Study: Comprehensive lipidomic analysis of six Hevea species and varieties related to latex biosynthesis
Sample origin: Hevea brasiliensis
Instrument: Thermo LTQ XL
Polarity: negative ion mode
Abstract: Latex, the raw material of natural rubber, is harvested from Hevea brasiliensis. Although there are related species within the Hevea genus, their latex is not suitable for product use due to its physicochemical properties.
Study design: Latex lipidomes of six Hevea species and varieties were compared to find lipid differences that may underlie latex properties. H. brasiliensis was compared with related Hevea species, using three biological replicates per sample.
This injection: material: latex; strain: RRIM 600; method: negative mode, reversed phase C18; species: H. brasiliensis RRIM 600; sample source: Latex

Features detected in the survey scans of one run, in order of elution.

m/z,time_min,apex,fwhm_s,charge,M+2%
852.2,20.66,2.5e3,18,-,-
695.5,20.92,3.5e3,21,-,-
697.3,20.96,2.5e3,29,-,-
1106.1,21.01,3.0e3,91,-,-
878.6,21.09,7.9e3,15,1,-
1146.0,21.09,2.7e3,309,-,-
888.7,21.14,1.7e4,15,-,-
905.7,21.14,7.2e3,17,-,-
842.7,21.14,4.9e3,15,-,-
233.2,21.19,5.2e3,33,-,-
249.1,21.36,1.8e4,197,-,-
729.2,21.36,2.3e3,30,-,-
737.6,21.43,6.8e3,16,-,-
870.7,21.56,4.1e3,12,-,-
1001.3,21.60,3.3e3,32,-,-
233.2,21.66,7.5e3,100,-,-
543.1,21.66,5.7e3,136,-,-
425.1,21.66,4.7e3,78,-,-
485.3,21.66,4.2e3,107,-,-
881.2,21.73,7.4e3,130,-,-
902.7,21.73,4.1e3,14,-,-
1122.3,21.91,3.2e3,77,-,-
642.1,21.92,2.7e3,77,-,-
715.2,22.02,2.7e3,16,-,-
305.1,22.09,1.7e3,16,-,-
668.6,22.17,7.1e3,9,-,-
731.6,22.17,6.1e3,12,-,-
714.6,22.17,6.1e3,12,-,-
637.1,22.17,5.2e3,137,-,-
704.6,22.20,7.4e3,15,1,-
916.7,22.20,4.1e3,15,-,-
729.2,22.20,2.2e3,19,-,-
1002.3,22.20,1.9e3,39,-,-
881.6,22.24,5.9e3,12,1,-
713.2,22.34,2.3e4,336,-,-
789.2,22.39,2.5e4,256,-,-
924.7,22.39,1.1e4,16,1,-
941.7,22.39,4.9e3,13,-,-
806.2,22.46,5.7e3,128,-,-
485.3,22.46,4.6e3,43,-,-
880.4,22.46,1.8e3,21,-,-
765.6,22.56,5.8e3,13,-,-
1122.3,22.63,2.9e3,57,-,-
219.8,22.63,2.6e3,21,-,-
1262.7,22.63,2.5e3,23,-,-
728.6,22.75,2.2e4,15,-,-
718.6,22.75,2.1e4,15,1,27
682.6,22.75,2.0e4,15,-,-
745.6,22.75,1.9e4,15,-,-
1129.3,22.75,7.5e3,556,-,-
250.1,22.81,2.6e3,42,-,-
883.7,22.95,8.2e4,21,1,17
873.6,22.95,3.0e4,16,1,-
1106.1,22.95,3.2e3,104,-,-
900.7,23.02,1.1e4,16,-,-
917.7,23.09,3.9e3,23,-,-
926.7,23.16,2.4e4,14,1,-
943.7,23.16,1.0e4,14,1,-
1053.8,23.16,4.8e3,16,-,-
759.6,23.22,6.4e3,13,-,-
696.7,23.22,6.2e3,15,1,-
502.1,23.22,5.3e3,145,-,-
425.1,23.22,4.7e3,176,-,-
916.7,23.22,3.9e3,14,-,-
742.7,23.29,5.9e3,15,-,-
715.2,23.29,3.2e3,94,-,-
219.9,23.33,1.4e3,25,-,-
1249.9,23.37,3.9e3,28,-,-
729.2,23.37,2.7e3,34,-,-
250.1,23.40,3.3e3,17,-,-
1190.6,23.50,2.0e3,17,-,-
859.7,23.62,4.2e4,15,1,16
849.6,23.62,1.5e4,15,1,-
502.1,23.62,4.7e3,154,-,-
250.2,23.62,2.9e3,24,-,-
295.0,23.69,2.7e3,65,-,-
885.7,23.76,1.7e5,17,1,16
875.7,23.76,4.9e4,17,1,-
902.7,23.76,1.6e4,17,1,-
773.7,23.76,5.2e3,17,-,-
1055.8,23.83,1.6e4,21,1,-
485.3,23.90,8.1e3,89,-,-
928.7,23.97,3.2e4,21,1,-
925.2,23.97,2.3e3,83,-,-
945.7,24.04,1.2e4,16,-,-
1262.7,24.04,2.7e3,60,-,-
255.0,24.04,1.3e3,21,-,-
791.2,24.10,4.7e3,262,-,-
501.1,24.17,1.2e4,694,-,-
873.7,24.17,3.9e3,16,-,-
641.1,24.24,6.3e3,113,-,-
1031.8,24.36,9.7e3,15,1,-
1251.9,24.43,5.3e3,40,1,-
1057.8,24.50,1.8e4,21,1,-
887.7,24.57,2.5e5,16,1,17
877.7,24.57,7.0e4,16,1,-
904.7,24.57,2.3e4,16,-,-
1227.9,24.57,3.6e3,35,-,-
715.2,24.64,2.4e3,33,-,-
486.3,24.71,3.2e3,68,-,-
1244.9,24.71,2.4e3,31,-,-
1190.6,24.77,2.0e3,27,-,-
882.2,24.89,7.1e3,108,-,-
219.8,24.89,2.4e3,22,-,-
249.1,24.96,1.6e4,79,-,-
1253.9,25.01,9.9e3,39,1,-
1033.8,25.08,6.6e3,19,-,-
1059.8,25.15,1.8e4,21,1,-
1106.1,25.15,3.1e3,433,-,-
729.2,25.15,3.0e3,72,-,-
1255.9,25.35,1.0e4,37,1,-
219.8,25.35,2.6e3,29,-,-
915.7,25.42,1.6e4,15,1,-
1089.8,25.42,4.9e3,15,-,-
905.7,25.49,5.3e3,15,-,-
1229.9,25.56,7.4e3,13,1,-
250.1,25.64,2.3e3,33,-,-
1061.8,25.76,6.7e3,18,1,-
882.2,25.76,5.7e3,25,-,-
791.2,25.76,5.1e3,125,-,-
637.1,25.83,6.5e3,249,-,-
250.2,25.83,2.7e3,22,-,-
1091.8,26.05,8.1e3,16,1,-
1257.9,26.19,6.3e3,37,1,-
1002.3,26.24,3.8e3,184,-,-
250.1,26.24,2.4e3,51,-,-
789.2,26.31,3.5e4,464,1,-
543.0,26.39,3.7e3,60,-,-
425.1,26.49,4.5e3,226,-,-
735.2,26.56,1.9e3,50,-,-
261.9,26.70,2.9e3,103,-,-
517.1,26.77,3.8e3,672,-,-
250.2,26.77,2.9e3,42,-,-
1078.3,26.84,3.8e3,137,-,-
638.2,26.84,2.6e3,31,-,-
221.8,26.90,2.5e3,32,-,-
791.2,27.02,5.5e3,261,-,-
543.1,27.02,3.9e3,64,-,-
883.2,27.12,3.3e3,107,-,-
790.2,27.26,1.7e4,60,-,-
714.2,27.26,1.4e4,183,-,-
503.1,27.33,2.7e3,64,-,-
1514.1,27.38,6.5e3,17,1,-
1077.3,27.43,5.9e3,106,-,-
944.2,27.43,3.6e3,50,-,-
1505.1,27.43,2.9e3,13,-,-
233.2,27.48,6.5e3,80,-,-
531.0,27.69,3.0e3,41,-,-
1516.1,27.76,9.4e3,21,1,-
1533.1,27.76,4.5e3,33,-,-
219.8,27.76,3.1e3,192,-,-
485.3,27.96,1.0e4,123,-,-
1518.1,28.03,1.7e4,16,1,-
1535.1,28.03,8.5e3,16,1,-
1508.1,28.03,6.5e3,29,1,-
1146.0,28.10,2.5e3,105,-,-
805.2,28.17,1.7e4,288,-,-
485.3,28.17,1.1e4,41,-,-
715.2,28.17,4.1e3,103,-,-
883.2,28.17,3.5e3,150,-,-
1511.1,28.24,6.3e3,33,1,-
1537.1,28.24,4.4e3,25,1,-
1140.2,28.24,2.3e3,41,-,-
1520.1,28.31,1.4e4,29,1,-
364.0,28.38,1.8e3,21,-,-
517.1,28.58,4.0e3,206,-,-
1003.3,28.65,2.4e3,51,-,-
593.2,28.72,1.6e4,493,-,-
925.2,28.79,6.2e3,211,1,-
807.2,28.79,3.5e3,178,-,-
250.1,28.79,2.6e3,148,-,-
503.1,28.84,2.7e3,105,-,-
1001.3,28.96,9.1e3,268,-,-
944.2,28.96,2.9e3,60,-,-
485.3,29.09,1.3e4,112,1,-
233.1,29.09,5.1e3,21,-,-
263.9,29.16,2.5e3,117,-,-
806.2,29.23,1.1e4,343,-,-
594.2,29.23,7.0e3,189,-,-
226.9,29.30,3.2e3,49,-,-
581.0,29.44,3.8e3,76,-,-
926.2,29.51,4.2e3,89,-,-
631.0,29.51,2.0e3,54,-,-
249.1,29.57,1.6e4,120,-,-
713.2,29.64,3.0e4,373,-,-
219.8,29.64,2.3e3,89,-,-
425.1,29.78,4.2e3,145,-,-
685.2,29.92,5.3e3,157,1,-
543.1,29.92,3.7e3,92,-,-
713.2,29.99,3.1e4,60,1,14
594.2,29.99,6.8e3,83,-,-
1262.7,29.99,2.0e3,29,-,-
882.2,30.12,1.2e4,289,-,-
1002.3,30.12,5.7e3,168,-,-
1140.3,30.19,2.6e3,25,-,-
486.3,30.26,4.5e3,44,-,-
1194.9,30.26,2.5e3,52,-,-
226.9,30.33,4.0e3,19,-,-
261.9,30.47,3.7e3,170,-,-
729.2,30.47,2.2e3,40,-,-
637.1,30.53,7.4e3,98,1,-
263.9,30.58,3.2e3,65,-,-
852.2,30.58,2.5e3,52,-,-
233.2,30.65,6.2e3,115,-,-
502.1,30.72,3.5e3,27,-,-
249.1,30.79,1.2e4,11,-,-
790.2,30.86,1.9e4,230,-,-
881.2,30.98,1.6e4,334,-,-
944.3,30.98,2.6e3,32,-,-
249.1,31.03,1.3e4,17,-,-
1078.3,31.03,4.1e3,117,-,-
501.1,31.21,1.2e4,134,-,-
1146.0,31.21,2.6e3,22,-,-
790.2,31.30,9.1e3,17,-,-
306.9,31.30,2.4e3,17,-,-
384.9,31.32,3.2e3,21,-,-
520.9,31.38,2.3e3,12,-,-
316.9,31.43,7.1e3,31,-,-
250.1,31.57,2.1e3,4,-,-
502.1,31.61,4.8e3,37,-,-
233.2,31.62,5.5e3,22,-,-
249.1,31.63,1.5e4,41,-,-
384.9,31.63,3.1e3,15,-,-
543.0,31.68,5.1e3,26,-,-
316.9,31.72,4.2e3,8,-,-
637.1,31.72,2.7e3,3,-,-
713.2,31.75,4.4e3,9,-,-
1146.0,31.76,2.6e3,43,-,-
425.1,31.80,3.3e3,17,-,-
311.0,31.83,1.9e3,7,-,-
249.1,31.85,1.4e4,7,1,-
233.2,31.91,5.7e3,17,-,-
641.1,32.06,8.4e3,56,-,-
249.1,32.09,1.3e4,13,-,-
1106.1,32.09,3.1e3,64,-,-
543.1,32.20,6.2e3,35,-,-
425.1,32.23,2.6e3,10,-,-
593.2,32.30,3.2e3,13,-,-
233.2,32.46,7.8e3,19,-,-
502.1,32.48,2.7e3,17,-,-
250.2,32.50,2.6e3,17,-,-
249.1,32.54,1.4e4,37,-,-
1262.7,32.56,2.5e3,9,-,-
321.9,32.61,2.9e3,7,-,-
1146.0,32.61,2.5e3,12,-,-
298.3,32.64,1.3e3,6,-,-
543.1,32.65,6.3e3,14,-,-
233.2,32.65,5.7e3,16,-,-
242.9,32.65,3.4e3,28,-,-
1129.3,32.69,7.5e3,213,-,-
642.1,32.69,4.0e3,51,-,-
593.2,32.72,2.6e3,6,-,-
1146.0,32.78,2.2e3,5,-,-
321.9,32.78,2.0e3,3,-,-
501.1,32.79,5.7e3,10,-,-
233.1,32.80,4.5e3,8,-,-
215.0,32.86,1.9e3,6,-,-
641.1,32.87,1.1e4,109,-,-
1146.0,32.92,2.8e3,9,-,-
211.0,32.93,1.9e3,6,-,-
880.4,32.95,2.2e3,8,-,-
304.9,32.96,1.0e4,58,-,-
250.1,32.96,3.4e3,15,-,-
214.8,32.97,2.2e3,8,-,-
205.2,33.10,1.4e3,6,-,-
1106.1,33.11,3.1e3,12,-,-
1190.6,33.11,2.1e3,8,-,-
880.4,33.13,2.1e3,15,-,-
249.1,33.16,1.5e4,22,-,-
501.1,33.17,5.0e3,71,-,-
321.9,33.24,3.6e3,26,-,-
434.9,33.25,2.6e3,18,-,-
214.9,33.28,3.2e3,6,-,-
250.2,33.29,3.5e3,10,-,-
544.1,33.32,2.2e3,7,-,-
210.9,33.36,2.2e3,6,-,-
321.9,33.38,2.6e3,10,-,-
642.1,33.39,3.8e3,26,-,-
1106.1,33.54,3.2e3,46,-,-
250.2,33.58,3.1e3,12,-,-
304.9,33.68,9.0e3,38,-,-
543.1,33.68,7.7e3,67,-,-
249.1,33.76,1.4e4,38,1,-
321.9,33.76,3.0e3,15,-,-
1262.7,33.86,2.2e3,17,-,-
210.9,33.91,2.7e3,13,-,-
249.1,33.95,1.4e4,8,1,-
1146.0,33.95,2.9e3,78,-,-
1190.6,33.95,1.7e3,14,-,-
1262.7,34.02,2.2e3,11,-,-
880.4,34.02,1.9e3,11,-,-
233.2,34.20,6.2e3,18,-,-
233.2,34.30,5.7e3,19,-,-
210.9,34.30,3.9e3,18,-,-
249.1,34.32,1.6e4,39,-,-
880.4,34.32,2.0e3,4,-,-
544.1,34.42,1.9e3,6,-,-
1262.7,34.62,3.0e3,20,-,-
250.2,34.63,2.8e3,14,-,-
233.2,34.68,7.3e3,18,-,-
249.1,34.77,1.4e4,18,-,-
260.9,34.80,1.9e3,10,-,-
212.1,34.87,1.4e3,8,-,-
